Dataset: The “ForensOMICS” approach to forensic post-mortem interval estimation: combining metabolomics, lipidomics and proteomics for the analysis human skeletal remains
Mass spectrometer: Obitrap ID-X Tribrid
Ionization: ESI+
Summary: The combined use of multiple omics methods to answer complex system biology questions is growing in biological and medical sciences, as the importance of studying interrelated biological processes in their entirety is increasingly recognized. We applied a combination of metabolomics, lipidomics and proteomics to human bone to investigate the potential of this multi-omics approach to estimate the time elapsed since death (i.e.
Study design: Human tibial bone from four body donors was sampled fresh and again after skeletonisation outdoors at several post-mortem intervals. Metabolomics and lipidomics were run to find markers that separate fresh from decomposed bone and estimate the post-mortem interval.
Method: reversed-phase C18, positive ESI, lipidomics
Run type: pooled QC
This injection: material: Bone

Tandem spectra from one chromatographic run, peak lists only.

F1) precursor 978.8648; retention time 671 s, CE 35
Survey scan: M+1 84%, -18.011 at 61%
peakList = [(104.9538, 28), (115.1371, 32), (138.0469, 36), (159.8828, 32), (176.1059, 43), (256.9931, 43), (257.8683, 37), (279.2304, 45), (346.6686, 49), (377.2656, 64), (503.1052, 43), (535.0859, 49), (592.5032, 49), (606.5518, 46), (618.5182, 75), (633.5287, 51), (664.9746, 44), (697.5377, 57), (921.7443, 100)]

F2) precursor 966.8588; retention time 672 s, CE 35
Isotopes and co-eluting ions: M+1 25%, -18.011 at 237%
peakList = [(107.1017, 20), (116.8692, 22), (133.0855, 46), (183.9172, 26), (205.9320, 30), (250.2287, 31), (349.3624, 37), (363.1357, 29), (603.5319, 100), (605.5487, 51), (607.5594, 37), (618.5123, 48), (619.5222, 41), (667.5294, 43), (859.7208, 31), (884.1311, 34)]

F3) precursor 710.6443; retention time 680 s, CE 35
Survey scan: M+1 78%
peakList = [(89.0600, 60), (133.0863, 52), (275.7177, 23), (353.3557, 26), (369.3535, 51), (427.3576, 34), (438.0455, 22), (440.2084, 31), (441.2127, 22), (474.8341, 22), (496.2721, 49), (497.2757, 42), (553.3373, 30), (608.3978, 36), (609.4001, 62), (665.4653, 100)]

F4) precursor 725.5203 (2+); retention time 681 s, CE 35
peakList = [(131.0701, 11), (133.0854, 100), (173.4590, 88), (175.0955, 7), (177.1116, 48), (197.8409, 6), (199.1248, 9), (207.6382, 7), (220.4300, 6), (221.1378, 31), (229.6509, 10), (243.1510, 12), (265.1636, 13), (309.1909, 7), (341.3402, 12), (344.0551, 6), (385.3672, 12), (404.0828, 7), (563.9764, 7), (580.7731, 7), (693.5580, 8), (717.0073, 17), (717.5074, 16), (828.5157, 7), (855.5182, 7), (1195.1664, 8), (1257.8901, 10), (1428.5536, 10)]

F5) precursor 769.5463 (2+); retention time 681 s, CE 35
peakList = [(133.0854, 100), (150.1452, 7), (159.5763, 9), (160.6529, 8), (165.0616, 7), (173.4556, 35), (173.4651, 47), (175.0961, 14), (177.1116, 56), (199.1250, 12), (209.6701, 12), (221.1381, 28), (226.5092, 7), (265.1642, 15), (298.8482, 8), (323.7878, 9), (341.3411, 24), (353.2166, 14), (385.3674, 14), (474.0233, 10), (611.4744, 9), (641.5186, 10), (761.5312, 17), (769.5396, 16), (900.5432, 11), (1301.9338, 12), (1488.8798, 10)]

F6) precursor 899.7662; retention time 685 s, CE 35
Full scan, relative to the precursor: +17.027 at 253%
peakList = [(95.0852, 4), (107.9061, 2), (109.1009, 4), (110.1038, 2), (123.1162, 2), (134.8965, 3), (150.9842, 3), (159.8509, 4), (173.0738, 3), (249.3113, 3), (257.0660, 3), (285.0142, 4), (380.2849, 4), (468.3777, 5), (495.4033, 5), (496.4044, 7), (564.4323, 4), (595.4686, 7), (615.4936, 6), (619.4698, 5), (754.0243, 4), (760.2864, 4), (899.7578, 100)]

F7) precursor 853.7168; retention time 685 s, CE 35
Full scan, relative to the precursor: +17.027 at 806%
peakList = [(160.0750, 10), (165.0906, 9), (425.3525, 100), (425.3862, 5), (504.5335, 5), (511.3519, 4)]

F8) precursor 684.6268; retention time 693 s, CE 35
peakList = [(173.4621, 22), (369.3514, 100), (429.0877, 5), (667.5336, 21)]

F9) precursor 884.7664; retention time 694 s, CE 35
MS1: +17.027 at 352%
peakList = [(95.0636, 26), (95.0851, 29), (115.8944, 32), (184.1131, 38), (227.1992, 58), (232.0056, 45), (273.1844, 100), (336.2816, 51), (413.4746, 61), (421.8307, 48), (594.1576, 54), (884.7595, 58)]

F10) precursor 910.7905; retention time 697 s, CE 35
peakList = [(102.1149, 34), (109.1005, 37), (125.9580, 63), (133.0856, 79), (196.8340, 52), (216.9729, 55), (246.1116, 51), (305.8844, 67), (310.9461, 64), (339.2893, 73), (437.9327, 68), (468.8842, 75), (556.9345, 65), (577.5173, 87), (636.4701, 64), (850.6952, 87), (892.6516, 100)]

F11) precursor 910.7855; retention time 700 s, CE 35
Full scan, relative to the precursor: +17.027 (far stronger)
peakList = [(95.0851, 60), (100.9212, 38), (102.9632, 38), (104.9410, 42), (110.9244, 54), (133.0854, 93), (139.9249, 73), (202.1627, 65), (262.7771, 66), (391.4805, 81), (394.0053, 67), (504.2032, 73), (892.6423, 100)]

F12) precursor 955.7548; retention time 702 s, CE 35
peakList = [(102.0913, 28), (104.0733, 28), (113.0008, 25), (131.0812, 29), (133.8844, 29), (172.0090, 30), (187.9955, 43), (196.8391, 34), (290.9037, 39), (320.9163, 37), (556.2706, 38), (625.9985, 43), (684.5286, 48), (797.6237, 100), (909.7466, 78)]

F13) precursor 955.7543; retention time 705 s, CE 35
peakList = [(99.1167, 10), (155.1502, 12), (193.2172, 15), (218.7814, 14), (255.3226, 14), (271.2592, 14), (295.9133, 14), (398.1986, 17), (403.2838, 18), (454.1833, 14), (475.3015, 15), (475.6603, 17), (487.3759, 26), (531.3625, 16), (569.4825, 18), (684.5266, 34), (768.6229, 26), (797.6244, 100), (909.7511, 41)]

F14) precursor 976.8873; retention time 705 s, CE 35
peakList = [(111.1230, 63), (117.9689, 65), (127.8308, 59), (132.9931, 74), (150.0632, 76), (165.9639, 100), (224.1409, 85), (246.2544, 83), (325.1300, 86), (401.7889, 83)]

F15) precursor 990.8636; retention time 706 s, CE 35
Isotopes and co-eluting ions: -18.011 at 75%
peakList = [(133.0854, 42), (135.1771, 38), (139.0935, 50), (157.1411, 39), (185.0291, 50), (205.0764, 71), (206.0207, 47), (218.2527, 52), (259.2381, 55), (404.1474, 55), (411.0342, 53), (615.4980, 63), (661.6107, 100), (668.0830, 63), (728.0068, 57), (745.8138, 58), (870.4288, 69)]

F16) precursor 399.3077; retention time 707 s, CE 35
peakList = [(80.9477, 15), (181.1911, 12), (296.2946, 21), (328.8022, 17), (399.3075, 100)]

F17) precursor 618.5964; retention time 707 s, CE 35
peakList = [(126.1261, 1), (314.0026, 1), (339.9329, 1), (461.3589, 1), (531.5276, 1), (618.5963, 100)]

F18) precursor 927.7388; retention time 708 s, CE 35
peakList = [(103.0810, 1), (103.0842, 2), (109.1010, 1), (145.1928, 2), (162.2112, 2), (288.8921, 2), (363.8671, 2), (623.4974, 3), (806.3348, 3), (864.8119, 3), (927.7316, 100)]

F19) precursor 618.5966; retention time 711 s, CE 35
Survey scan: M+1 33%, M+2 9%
peakList = [(173.4578, 4), (173.4674, 1), (618.5959, 100)]

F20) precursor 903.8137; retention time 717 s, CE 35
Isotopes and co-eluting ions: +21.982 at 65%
peakList = [(100.1117, 100), (184.9390, 28), (296.8085, 38), (345.0735, 36), (619.9338, 47), (734.2996, 37), (817.9587, 48)]

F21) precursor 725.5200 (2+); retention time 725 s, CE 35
peakList = [(131.0698, 10), (133.0855, 100), (134.0887, 9), (173.4566, 56), (173.4662, 35), (177.1117, 53), (178.1149, 8), (199.1246, 15), (199.6262, 10), (221.1379, 22), (221.6394, 11), (283.1750, 6), (309.1912, 6), (321.4286, 6), (341.3412, 12), (385.3682, 11), (573.2600, 6), (718.0123, 9), (784.4832, 8), (961.5937, 8), (1049.6527, 9), (1071.9528, 7), (1081.7939, 7), (1126.8361, 6), (1169.8513, 15), (1213.8691, 8), (1257.8997, 8), (1302.9178, 8)]

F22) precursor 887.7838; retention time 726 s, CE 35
peakList = [(95.0853, 30), (98.9373, 26), (129.1337, 30), (133.0855, 76), (177.1119, 51), (205.0462, 38), (285.0967, 39), (346.7806, 45), (523.2755, 48), (536.8489, 40), (590.5196, 100), (806.6667, 45)]

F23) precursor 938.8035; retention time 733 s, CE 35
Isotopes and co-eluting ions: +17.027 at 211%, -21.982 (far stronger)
peakList = [(95.0853, 69), (140.0900, 69), (149.8714, 79), (193.1597, 68), (314.1311, 73), (332.9432, 78), (638.0416, 92), (931.8119, 100)]

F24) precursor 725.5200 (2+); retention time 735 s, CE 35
peakList = [(133.0855, 100), (147.3177, 7), (147.3441, 10), (147.3550, 28), (147.3643, 16), (147.3748, 13), (147.4133, 8), (147.4408, 8), (150.5414, 8), (153.4821, 8), (153.7108, 9), (158.7044, 8), (173.4595, 76), (177.1117, 43), (221.1377, 16), (309.1893, 11), (341.3408, 14), (425.2894, 10), (477.7532, 11), (481.4640, 10), (493.3051, 15), (494.8621, 11), (625.9636, 10), (916.7717, 11), (917.5588, 14), (961.6000, 10), (1159.6409, 12), (1364.1678, 11)]

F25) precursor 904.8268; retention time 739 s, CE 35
peakList = [(95.0851, 30), (97.1008, 27), (109.1007, 27), (117.0905, 30), (121.1006, 26), (133.0855, 100), (177.1122, 36), (577.5194, 57), (578.5225, 36), (599.5005, 53), (600.5050, 86), (622.4904, 54), (647.4984, 61), (648.5007, 92), (743.6853, 28), (870.3253, 32), (887.6654, 77)]

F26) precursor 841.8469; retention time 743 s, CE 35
peakList = [(89.0591, 47), (98.1098, 43), (98.8863, 43), (121.1402, 56), (191.9059, 78), (288.8592, 98), (307.7710, 80), (495.8189, 95), (509.7736, 85), (587.5782, 100)]

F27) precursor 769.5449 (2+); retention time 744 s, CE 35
peakList = [(133.0855, 100), (150.3394, 7), (154.0573, 8), (161.1163, 11), (165.9887, 9), (171.1059, 8), (173.4595, 82), (175.0966, 11), (175.8414, 9), (177.1117, 43), (194.4966, 9), (204.3578, 9), (221.1378, 29), (223.1253, 8), (226.6742, 9), (240.2935, 10), (250.3206, 13), (283.1745, 13), (341.3407, 11), (343.9146, 9), (373.8282, 10), (385.3666, 19), (561.6148, 11), (743.4343, 10), (760.0945, 10), (769.5416, 17), (1213.8778, 11), (1234.1125, 12)]

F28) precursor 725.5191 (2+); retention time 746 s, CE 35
peakList = [(131.0699, 8), (133.0856, 100), (134.0889, 21), (141.4954, 8), (155.0983, 7), (157.0178, 8), (159.6582, 7), (173.4571, 91), (173.4664, 46), (175.0959, 7), (177.1117, 46), (191.6023, 8), (197.1665, 9), (221.1384, 20), (229.6514, 11), (243.1497, 8), (249.2877, 9), (265.1640, 9), (283.1733, 10), (341.3414, 20), (385.3682, 11), (834.8541, 10), (980.0450, 10), (1081.8105, 12), (1169.8455, 10), (1213.8726, 12), (1306.7815, 10)]

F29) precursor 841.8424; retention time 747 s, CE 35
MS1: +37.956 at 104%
peakList = [(100.8555, 50), (113.0363, 57), (133.0856, 92), (183.0435, 74), (240.1118, 94), (306.0298, 100), (356.8119, 89), (364.6971, 84), (798.6121, 97)]

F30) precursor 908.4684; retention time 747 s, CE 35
peakList = [(95.0851, 35), (96.9980, 41), (100.8645, 38), (107.0851, 56), (118.8833, 37), (265.3245, 57), (293.8145, 62), (455.3078, 65), (624.5021, 79), (625.5097, 100), (626.5201, 66), (840.1209, 62)]

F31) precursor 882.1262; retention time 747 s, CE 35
peakList = [(95.0852, 47), (97.9702, 66), (97.9741, 100), (217.0812, 29), (272.8983, 36), (300.2683, 33), (386.2627, 31), (404.3396, 32), (553.0231, 35), (572.7310, 41), (576.5047, 42), (577.5120, 48), (578.5209, 48), (598.4891, 93), (599.4932, 82), (600.5024, 62), (601.5063, 52), (602.5222, 43), (613.9971, 36), (623.5060, 49), (624.5062, 88), (625.5070, 72), (772.3705, 35), (772.5084, 33)]

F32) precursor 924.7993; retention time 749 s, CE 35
peakList = [(95.0851, 7), (109.1008, 5), (295.2424, 6), (313.2521, 6), (577.5176, 100), (603.5350, 5), (625.5176, 22), (651.5334, 23)]

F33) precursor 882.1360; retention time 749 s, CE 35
peakList = [(95.0852, 47), (97.9702, 55), (97.9742, 100), (109.1009, 35), (446.4451, 27), (542.7683, 27), (576.5053, 50), (577.5090, 64), (578.5204, 31), (596.1993, 27), (598.4893, 48), (599.4918, 79), (600.5027, 29), (601.5051, 41), (601.6569, 32), (602.5231, 44), (603.5232, 67), (624.5050, 99), (625.5069, 54), (646.6667, 29)]

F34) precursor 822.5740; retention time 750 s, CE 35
peakList = [(95.0852, 8), (109.1008, 5), (521.4557, 5), (523.4712, 55), (549.4869, 100), (551.5026, 25), (577.5177, 41)]

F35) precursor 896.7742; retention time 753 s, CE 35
peakList = [(199.0940, 69), (541.1767, 89), (589.3114, 73), (595.5285, 74), (599.4999, 95), (600.4888, 75), (623.5597, 100), (629.5560, 72), (719.1788, 67), (722.5063, 81)]

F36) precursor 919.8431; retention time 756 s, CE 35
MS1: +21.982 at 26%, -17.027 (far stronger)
peakList = [(110.0621, 53), (135.9393, 67), (142.8138, 65), (147.9272, 67), (157.0958, 67), (602.5217, 95), (706.7988, 100), (897.9803, 87)]

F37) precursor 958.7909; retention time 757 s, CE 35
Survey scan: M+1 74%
peakList = [(379.8558, 3), (435.1022, 3), (513.1323, 3), (676.5308, 4), (842.7236, 3), (958.7891, 100)]

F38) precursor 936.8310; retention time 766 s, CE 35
peakList = [(97.0111, 50), (114.0003, 71), (128.8298, 64), (133.0855, 78), (141.9304, 88), (290.1411, 99), (444.6562, 95), (695.7297, 100)]

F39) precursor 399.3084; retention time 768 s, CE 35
peakList = [(65.9695, 13), (77.0799, 13), (147.0646, 14), (204.7822, 13), (399.3080, 100)]

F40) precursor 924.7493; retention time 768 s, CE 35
peakList = [(96.9685, 6), (100.0037, 6), (133.0853, 20), (168.9332, 8), (177.1112, 10), (194.0333, 9), (208.7881, 9), (432.0908, 13), (489.5378, 10), (492.4640, 10), (603.5341, 12), (856.7430, 12), (924.7457, 100)]

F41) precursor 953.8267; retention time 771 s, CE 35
peakList = [(122.0810, 78), (153.9634, 80), (225.9458, 85), (303.6905, 79), (555.5428, 100), (812.3541, 85)]

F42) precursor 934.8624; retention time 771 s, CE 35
peakList = [(95.0848, 34), (95.9540, 31), (100.0475, 39), (127.8772, 40), (129.1654, 40), (170.9256, 60), (201.8074, 70), (228.1169, 55), (241.9691, 56), (297.0529, 58), (331.8928, 69), (356.0596, 65), (507.1107, 75), (589.5545, 100), (652.5250, 63)]

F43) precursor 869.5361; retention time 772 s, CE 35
peakList = [(95.9181, 43), (151.0721, 71), (196.7809, 81), (372.0407, 79), (433.7419, 88), (452.7996, 87), (658.5356, 97), (676.9859, 96), (716.8946, 91), (774.3340, 93), (793.8237, 100)]

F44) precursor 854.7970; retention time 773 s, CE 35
peakList = [(95.0851, 8), (109.1007, 5), (551.4970, 6), (552.5037, 15), (553.5081, 33), (554.5113, 41), (555.5143, 24), (578.5214, 21), (579.5244, 56), (580.5274, 100), (581.5303, 59)]

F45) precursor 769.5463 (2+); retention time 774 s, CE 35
peakList = [(133.0855, 100), (134.0890, 9), (173.4597, 83), (177.1117, 57), (199.1249, 10), (221.1379, 32), (229.6505, 9), (251.6639, 8), (265.1641, 7), (283.1746, 11), (309.1895, 9), (341.3413, 30), (353.2161, 10), (385.3677, 14), (761.5308, 10), (769.5442, 25), (872.5402, 8), (916.5661, 9), (1004.6227, 7), (1093.6686, 8), (1124.8237, 8), (1125.8162, 9), (1168.8439, 8), (1212.8793, 13), (1256.8961, 9), (1300.9200, 9), (1301.9301, 9), (1333.4919, 7)]

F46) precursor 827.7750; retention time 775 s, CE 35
peakList = [(95.0852, 7), (200.9877, 4), (270.8997, 5), (308.0899, 5), (422.2869, 5), (524.4744, 6), (525.4765, 8), (526.4821, 13), (551.4989, 5), (552.5059, 50), (553.5092, 100), (554.5117, 75), (580.5363, 7), (581.5397, 8), (582.5421, 8), (603.3262, 5), (628.0703, 6)]

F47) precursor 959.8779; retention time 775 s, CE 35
peakList = [(100.1118, 100), (101.8722, 26), (142.8747, 41), (149.1604, 40), (210.0720, 43), (266.9537, 45), (316.2401, 43), (489.8345, 59), (834.0920, 54), (867.6247, 61), (954.0201, 52)]

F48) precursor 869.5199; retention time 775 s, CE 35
peakList = [(100.9152, 60), (224.8363, 85), (595.6442, 93), (734.8054, 100)]

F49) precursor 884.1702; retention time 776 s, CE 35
peakList = [(95.0851, 31), (182.1551, 16), (227.1989, 20), (265.2521, 19), (274.8731, 16), (341.0326, 17), (359.1292, 20), (578.5203, 42), (579.5237, 47), (599.4998, 26), (600.5034, 64), (601.5071, 45), (605.5401, 30), (625.5166, 28), (626.5202, 100), (627.5225, 44), (742.6074, 19)]

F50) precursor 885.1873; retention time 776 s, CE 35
peakList = [(95.0852, 44), (106.9754, 29), (119.1572, 36), (120.1627, 33), (131.0157, 38), (388.2469, 47), (535.5057, 100), (580.5259, 52), (601.5133, 64), (603.5345, 64), (625.5206, 73), (638.4720, 55), (741.8466, 49), (873.6444, 58), (882.3012, 51)]

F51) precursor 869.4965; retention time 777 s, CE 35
peakList = [(122.0588, 52), (128.9071, 65), (178.8420, 74), (187.1788, 74), (236.0000, 82), (389.6622, 93), (405.1880, 87), (433.4354, 93), (442.7527, 89), (524.0301, 100), (612.6040, 83), (648.4376, 87), (847.5797, 90)]
